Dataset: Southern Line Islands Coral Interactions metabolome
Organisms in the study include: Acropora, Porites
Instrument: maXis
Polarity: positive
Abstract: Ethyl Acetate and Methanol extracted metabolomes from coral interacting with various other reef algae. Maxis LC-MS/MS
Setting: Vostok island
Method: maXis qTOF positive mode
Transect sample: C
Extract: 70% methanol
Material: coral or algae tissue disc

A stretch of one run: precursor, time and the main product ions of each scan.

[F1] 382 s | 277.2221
[m/z: 119.1004; Int: 531 / m/z: 123.0293; Int: 500 / m/z: 133.0867; Int: 806 / m/z: 147.0501; Int: 1000 / m/z: 149.0427; Int: 837 / m/z: 156.0584; Int: 521 / m/z: 163.1721; Int: 490 / m/z: 184.0926; Int: 623 / m/z: 216.9693; Int: 969 / m/z: 219.1361; Int: 561]

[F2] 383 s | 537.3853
[m/z: 104.1212; Int: 310 / m/z: 181.8901; Int: 172 / m/z: 213.1955; Int: 204 / m/z: 233.1267; Int: 263 / m/z: 233.1519; Int: 179 / m/z: 269.2444; Int: 186 / m/z: 271.1642; Int: 485 / m/z: 289.1953; Int: 310 / m/z: 402.2130; Int: 179 / m/z: 537.3876; Int: 1000]

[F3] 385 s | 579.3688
[m/z: 261.1468; Int: 444 / m/z: 289.2101; Int: 417 / m/z: 291.6932; Int: 583 / m/z: 301.1871; Int: 491 / m/z: 320.7375; Int: 444 / m/z: 332.0465; Int: 509 / m/z: 353.3199; Int: 1000 / m/z: 385.1958; Int: 463 / m/z: 456.3087; Int: 491 / m/z: 493.9126; Int: 435]

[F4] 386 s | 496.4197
[m/z: 132.8985; Int: 83 / m/z: 181.0562; Int: 95 / m/z: 184.1001; Int: 1000 / m/z: 185.1020; Int: 146 / m/z: 186.1156; Int: 80 / m/z: 236.1830; Int: 85 / m/z: 300.0366; Int: 83 / m/z: 315.2890; Int: 90 / m/z: 338.9407; Int: 105 / m/z: 493.3774; Int: 78]

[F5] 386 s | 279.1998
[m/z: 91.0705; Int: 222 / m/z: 113.0093; Int: 237 / m/z: 120.9364; Int: 273 / m/z: 134.9578; Int: 227 / m/z: 139.1216; Int: 242 / m/z: 140.9967; Int: 232 / m/z: 149.0460; Int: 1000 / m/z: 212.0520; Int: 222 / m/z: 222.9417; Int: 247 / m/z: 224.1576; Int: 227]

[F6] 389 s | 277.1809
[m/z: 107.0672; Int: 344 / m/z: 131.0242; Int: 497 / m/z: 131.1031; Int: 338 / m/z: 149.0457; Int: 1000 / m/z: 152.1274; Int: 371 / m/z: 185.9669; Int: 384 / m/z: 195.1399; Int: 331 / m/z: 216.9746; Int: 490 / m/z: 234.9577; Int: 378 / m/z: 234.9862; Int: 364]

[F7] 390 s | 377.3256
[m/z: 106.0793; Int: 774 / m/z: 116.1216; Int: 495 / m/z: 119.1004; Int: 1000 / m/z: 129.0896; Int: 495 / m/z: 133.1237; Int: 559 / m/z: 200.1966; Int: 505 / m/z: 211.1602; Int: 505 / m/z: 215.1209; Int: 570 / m/z: 241.2353; Int: 591 / m/z: 354.9936; Int: 624]

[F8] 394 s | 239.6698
[m/z: 118.9373; Int: 266 / m/z: 133.0018; Int: 254 / m/z: 136.9487; Int: 1000 / m/z: 138.9503; Int: 254 / m/z: 175.0539; Int: 296 / m/z: 176.1247; Int: 266 / m/z: 177.0584; Int: 278 / m/z: 185.0770; Int: 272 / m/z: 192.9965; Int: 254 / m/z: 221.1325; Int: 284]

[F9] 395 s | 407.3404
[m/z: 140.1636; Int: 570 / m/z: 153.0445; Int: 505 / m/z: 232.1257; Int: 591 / m/z: 244.0102; Int: 581 / m/z: 283.1526; Int: 527 / m/z: 332.2678; Int: 613 / m/z: 341.2396; Int: 559 / m/z: 348.3198; Int: 613 / m/z: 389.3307; Int: 1000 / m/z: 405.3262; Int: 688]

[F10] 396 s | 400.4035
[m/z: 93.0855; Int: 454 / m/z: 117.0909; Int: 435 / m/z: 123.1397; Int: 639 / m/z: 153.1184; Int: 519 / m/z: 200.9944; Int: 417 / m/z: 233.1245; Int: 417 / m/z: 277.0696; Int: 454 / m/z: 289.2039; Int: 472 / m/z: 296.3432; Int: 1000 / m/z: 297.3485; Int: 676]

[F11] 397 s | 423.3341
[m/z: 126.0502; Int: 648 / m/z: 165.0565; Int: 539 / m/z: 183.1352; Int: 637 / m/z: 207.0529; Int: 637 / m/z: 207.1933; Int: 593 / m/z: 262.2941; Int: 835 / m/z: 322.8728; Int: 615 / m/z: 335.2367; Int: 583 / m/z: 389.3325; Int: 1000 / m/z: 405.8619; Int: 681]

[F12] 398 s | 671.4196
[m/z: 104.1240; Int: 561 / m/z: 217.0843; Int: 551 / m/z: 336.6834; Int: 551 / m/z: 373.3000; Int: 486 / m/z: 407.2585; Int: 458 / m/z: 428.3481; Int: 495 / m/z: 458.0494; Int: 523 / m/z: 509.3429; Int: 617 / m/z: 669.3575; Int: 467 / m/z: 671.4191; Int: 1000]

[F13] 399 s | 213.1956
[m/z: 99.9521; Int: 565 / m/z: 105.0155; Int: 500 / m/z: 113.9823; Int: 489 / m/z: 115.9800; Int: 554 / m/z: 116.0819; Int: 587 / m/z: 128.0797; Int: 467 / m/z: 136.9514; Int: 1000 / m/z: 142.1029; Int: 478 / m/z: 200.9860; Int: 576 / m/z: 211.0937; Int: 478]

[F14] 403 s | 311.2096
[m/z: 97.1110; Int: 746 / m/z: 104.1191; Int: 1000 / m/z: 107.0940; Int: 716 / m/z: 125.1111; Int: 806 / m/z: 136.0654; Int: 731 / m/z: 142.9914; Int: 866 / m/z: 170.0548; Int: 821 / m/z: 180.9357; Int: 776 / m/z: 187.1761; Int: 836 / m/z: 273.0303; Int: 925]

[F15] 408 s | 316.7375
[m/z: 116.1216; Int: 251 / m/z: 131.1033; Int: 408 / m/z: 173.1681; Int: 208 / m/z: 180.9893; Int: 226 / m/z: 184.1017; Int: 349 / m/z: 258.0713; Int: 221 / m/z: 261.1937; Int: 243 / m/z: 269.7046; Int: 1000 / m/z: 272.6971; Int: 217 / m/z: 298.7038; Int: 221]

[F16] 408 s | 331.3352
[m/z: 104.1219; Int: 1000 / m/z: 116.0821; Int: 657 / m/z: 131.1048; Int: 591 / m/z: 143.1051; Int: 752 / m/z: 156.1149; Int: 621 / m/z: 157.1216; Int: 752 / m/z: 171.1396; Int: 511 / m/z: 172.1585; Int: 555 / m/z: 184.0995; Int: 664 / m/z: 215.0217; Int: 613]

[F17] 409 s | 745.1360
[m/z: 104.1158; Int: 251 / m/z: 105.1297; Int: 251 / m/z: 184.1007; Int: 267 / m/z: 361.3145; Int: 241 / m/z: 501.4212; Int: 251 / m/z: 504.4186; Int: 1000 / m/z: 505.4242; Int: 300 / m/z: 513.8344; Int: 235 / m/z: 641.2280; Int: 246 / m/z: 743.1448; Int: 342]

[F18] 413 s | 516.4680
[m/z: 182.0217; Int: 309 / m/z: 185.1671; Int: 271 / m/z: 201.1469; Int: 303 / m/z: 271.1695; Int: 702 / m/z: 319.2527; Int: 324 / m/z: 330.2826; Int: 271 / m/z: 429.3415; Int: 309 / m/z: 454.3804; Int: 287 / m/z: 457.3425; Int: 340 / m/z: 516.4697; Int: 1000]

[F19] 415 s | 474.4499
[m/z: 119.1069; Int: 142 / m/z: 218.1884; Int: 123 / m/z: 236.1844; Int: 1000 / m/z: 281.1899; Int: 123 / m/z: 286.1952; Int: 134 / m/z: 366.9281; Int: 128 / m/z: 413.3086; Int: 142 / m/z: 456.4326; Int: 139 / m/z: 472.3233; Int: 176 / m/z: 474.4520; Int: 382]

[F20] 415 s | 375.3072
[m/z: 51.9293; Int: 254 / m/z: 105.0869; Int: 234 / m/z: 173.0869; Int: 244 / m/z: 176.0244; Int: 220 / m/z: 176.9922; Int: 239 / m/z: 234.2108; Int: 220 / m/z: 270.1786; Int: 220 / m/z: 318.2577; Int: 234 / m/z: 353.2706; Int: 254 / m/z: 375.3096; Int: 1000]

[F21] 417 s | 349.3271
[m/z: 109.0868; Int: 289 / m/z: 119.1069; Int: 274 / m/z: 123.0957; Int: 336 / m/z: 123.1110; Int: 250 / m/z: 135.1012; Int: 236 / m/z: 179.1697; Int: 1000 / m/z: 230.2765; Int: 245 / m/z: 239.1192; Int: 240 / m/z: 293.2601; Int: 394 / m/z: 332.3259; Int: 245]

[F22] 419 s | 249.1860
[m/z: 91.0705; Int: 488 / m/z: 105.0848; Int: 708 / m/z: 106.0850; Int: 512 / m/z: 107.1043; Int: 471 / m/z: 115.0700; Int: 1000 / m/z: 117.0855; Int: 943 / m/z: 117.1025; Int: 504 / m/z: 124.0248; Int: 366 / m/z: 167.0646; Int: 390 / m/z: 210.1491; Int: 374]

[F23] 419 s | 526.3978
[m/z: 107.0878; Int: 141 / m/z: 155.0317; Int: 214 / m/z: 184.1016; Int: 226 / m/z: 258.1448; Int: 220 / m/z: 273.1899; Int: 1000 / m/z: 274.1918; Int: 551 / m/z: 275.1985; Int: 217 / m/z: 295.1916; Int: 144 / m/z: 341.3620; Int: 607 / m/z: 358.2299; Int: 144]

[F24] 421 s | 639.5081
[m/z: 107.1022; Int: 185 / m/z: 219.2246; Int: 243 / m/z: 221.0349; Int: 214 / m/z: 267.1672; Int: 218 / m/z: 311.1112; Int: 193 / m/z: 320.3099; Int: 189 / m/z: 333.1986; Int: 255 / m/z: 363.2125; Int: 412 / m/z: 563.1989; Int: 263 / m/z: 639.5079; Int: 1000]

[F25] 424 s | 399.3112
[m/z: 101.0736; Int: 408 / m/z: 119.1028; Int: 1000 / m/z: 129.0738; Int: 392 / m/z: 135.1027; Int: 725 / m/z: 145.1224; Int: 792 / m/z: 212.8615; Int: 450 / m/z: 298.3634; Int: 425 / m/z: 359.2554; Int: 400 / m/z: 359.9046; Int: 442 / m/z: 361.2449; Int: 633]

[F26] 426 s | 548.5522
[m/z: 149.0466; Int: 156 / m/z: 223.1270; Int: 125 / m/z: 236.1832; Int: 155 / m/z: 273.1849; Int: 311 / m/z: 274.1872; Int: 89 / m/z: 297.1887; Int: 91 / m/z: 297.2258; Int: 222 / m/z: 301.1857; Int: 1000 / m/z: 341.3545; Int: 100 / m/z: 462.3534; Int: 95]

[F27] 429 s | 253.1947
[m/z: 105.0851; Int: 457 / m/z: 118.0838; Int: 554 / m/z: 118.9363; Int: 511 / m/z: 119.1082; Int: 793 / m/z: 136.9490; Int: 1000 / m/z: 145.1200; Int: 424 / m/z: 169.0259; Int: 467 / m/z: 174.9986; Int: 543 / m/z: 190.9915; Int: 500 / m/z: 194.9923; Int: 435]

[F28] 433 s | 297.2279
[m/z: 105.0808; Int: 471 / m/z: 118.9375; Int: 667 / m/z: 121.1204; Int: 490 / m/z: 129.0915; Int: 510 / m/z: 136.9514; Int: 1000 / m/z: 140.9442; Int: 471 / m/z: 142.1097; Int: 637 / m/z: 154.9663; Int: 490 / m/z: 206.1832; Int: 520 / m/z: 255.1601; Int: 569]

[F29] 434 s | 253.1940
[m/z: 115.0729; Int: 316 / m/z: 118.9390; Int: 424 / m/z: 124.0536; Int: 285 / m/z: 129.0919; Int: 329 / m/z: 136.9505; Int: 1000 / m/z: 142.0931; Int: 291 / m/z: 157.9665; Int: 342 / m/z: 167.0932; Int: 323 / m/z: 176.9975; Int: 342 / m/z: 233.0607; Int: 279]

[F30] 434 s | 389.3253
[m/z: 129.0919; Int: 1000 / m/z: 136.9489; Int: 680 / m/z: 173.0424; Int: 495 / m/z: 175.1118; Int: 567 / m/z: 176.1326; Int: 536 / m/z: 198.0900; Int: 516 / m/z: 223.1677; Int: 526 / m/z: 276.1646; Int: 670 / m/z: 281.1198; Int: 516 / m/z: 302.2469; Int: 536]
